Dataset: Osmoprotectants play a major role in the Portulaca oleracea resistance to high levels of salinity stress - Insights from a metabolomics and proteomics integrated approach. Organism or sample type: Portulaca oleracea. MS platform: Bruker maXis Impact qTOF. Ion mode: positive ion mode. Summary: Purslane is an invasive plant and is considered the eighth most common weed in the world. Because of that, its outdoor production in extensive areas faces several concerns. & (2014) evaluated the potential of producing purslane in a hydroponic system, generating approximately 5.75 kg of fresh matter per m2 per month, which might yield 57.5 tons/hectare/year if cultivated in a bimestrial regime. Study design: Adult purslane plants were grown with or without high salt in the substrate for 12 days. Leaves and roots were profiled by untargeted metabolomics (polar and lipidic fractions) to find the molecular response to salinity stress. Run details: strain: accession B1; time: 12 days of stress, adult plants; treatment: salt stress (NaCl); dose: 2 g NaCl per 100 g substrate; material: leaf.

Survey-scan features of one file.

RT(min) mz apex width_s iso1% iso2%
7.49 868.676 1.8e3 15 - -
7.49 586.357 3.1e3 139 - -
7.55 471.794 3.0e3 5 - -
7.58 419.385 2.2e3 7 45 -
7.59 414.430 1.5e3 10 - -
7.81 844.676 1.8e3 18 - -
7.98 471.794 4.2e3 2 - -
7.98 489.804 1.8e3 4 - -
7.98 453.783 1.8e3 3 - -
7.98 513.841 1.6e3 2 - -
7.98 350.981 1.5e3 2 - -
8.13 828.645 2.2e3 12 56 -
8.27 871.695 3.2e3 17 - -
8.36 870.692 4.8e3 23 - -
8.40 327.006 1.7e3 3 - -
8.50 284.956 2.3e3 47 - -
8.50 819.567 1.6e3 28 59 -
8.89 859.639 1.6e3 11 - -
8.91 875.616 1.6e3 14 - -
9.07 552.556 1.9e3 14 - -
9.09 489.805 1.9e3 5 - -
9.10 607.519 7.5e3 14 46 22
9.10 591.545 4.8e3 14 43 18
9.10 586.590 3.7e3 14 - -
9.11 551.553 3.3e3 13 - -
9.12 568.579 2.1e3 14 54 -
9.12 471.794 1.9e3 4 - -
9.12 587.593 1.8e3 9 - -
9.16 748.609 2.0e3 26 - -
9.18 787.596 2.9e3 37 - -
9.23 884.707 1.7e3 24 - -
9.25 747.605 2.8e3 27 - -
9.26 788.600 2.2e3 40 - -
9.27 803.571 4.0e3 35 - -
9.30 804.575 2.6e3 29 - -
9.31 782.641 4.2e3 25 67 -
9.42 872.707 4.4e3 21 - -
9.46 873.710 2.7e3 18 - -
9.52 471.794 3.6e3 2 - -
9.52 489.803 2.2e3 3 - -
9.56 447.416 3.9e3 14 - -
9.56 365.413 3.2e3 11 40 -
9.58 442.461 3.9e3 14 - -
9.58 425.434 2.2e3 14 - -
9.71 885.548 2.3e3 13 73 -
9.88 714.564 5.7e3 74 - -
9.91 398.385 2.0e3 48 - -
9.97 397.381 4.7e3 62 - -
9.98 898.721 2.7e3 24 - -
9.99 713.560 1.1e4 77 - -
10.02 698.590 3.1e3 58 - -
10.02 715.564 2.7e3 63 - -
10.02 692.631 5.3e3 79 - -
10.12 697.586 4.7e3 79 - -
10.13 693.635 3.4e3 70 - -
10.13 899.726 1.8e3 27 - -
10.27 886.722 1.6e3 26 - -
10.38 489.804 2.7e3 3 - -
10.39 471.793 2.6e3 5 - -
10.39 453.783 1.7e3 4 - -
10.61 471.793 4.3e3 3 - -
10.61 531.849 2.3e3 2 - -
10.61 513.840 1.7e3 5 - -
10.62 489.803 3.2e3 2 - -
10.62 453.782 1.9e3 3 - -
10.70 362.924 1.7e3 3 - -
11.18 409.381 1.6e3 94 - -
11.21 900.737 2.1e3 23 76 -
11.26 471.793 1.7e3 6 - -
11.56 471.794 1.7e3 4 - -
11.70 489.803 2.0e3 5 - -
11.80 470.491 1.6e3 13 47 -
11.85 727.576 1.9e3 70 - -
12.08 894.554 1.9e3 9 - -
12.10 871.569 9.6e4 16 - -
12.11 893.551 1.9e3 17 - -
12.14 872.572 6.1e4 16 35 9
12.58 865.633 1.5e3 8 - -
12.60 537.439 1.6e3 20 - -
12.62 536.436 2.4e3 16 - -
13.00 774.619 2.1e3 14 - -
13.00 293.174 1.9e3 3 - -
13.02 769.665 3.7e3 13 - -
13.02 749.619 1.5e3 17 - -
13.03 789.590 8.0e3 15 - -
13.03 750.627 3.6e3 11 60 28
13.04 788.583 3.3e3 15 - -
13.04 773.615 3.1e3 14 - -
13.06 768.662 5.5e3 15 - -
13.06 790.593 5.5e3 14 41 -
13.06 772.609 2.2e3 14 - -
13.11 471.794 3.1e3 3 - -
13.11 680.631 2.3e3 52 - -
13.11 489.804 2.2e3 4 - -
13.15 702.563 2.2e3 46 - -
13.16 685.586 1.9e3 43 - -
13.19 701.560 3.4e3 55 - -
13.29 383.365 2.7e3 39 - -
13.40 993.840 2.4e3 48 - -
13.54 992.837 3.3e3 65 - -
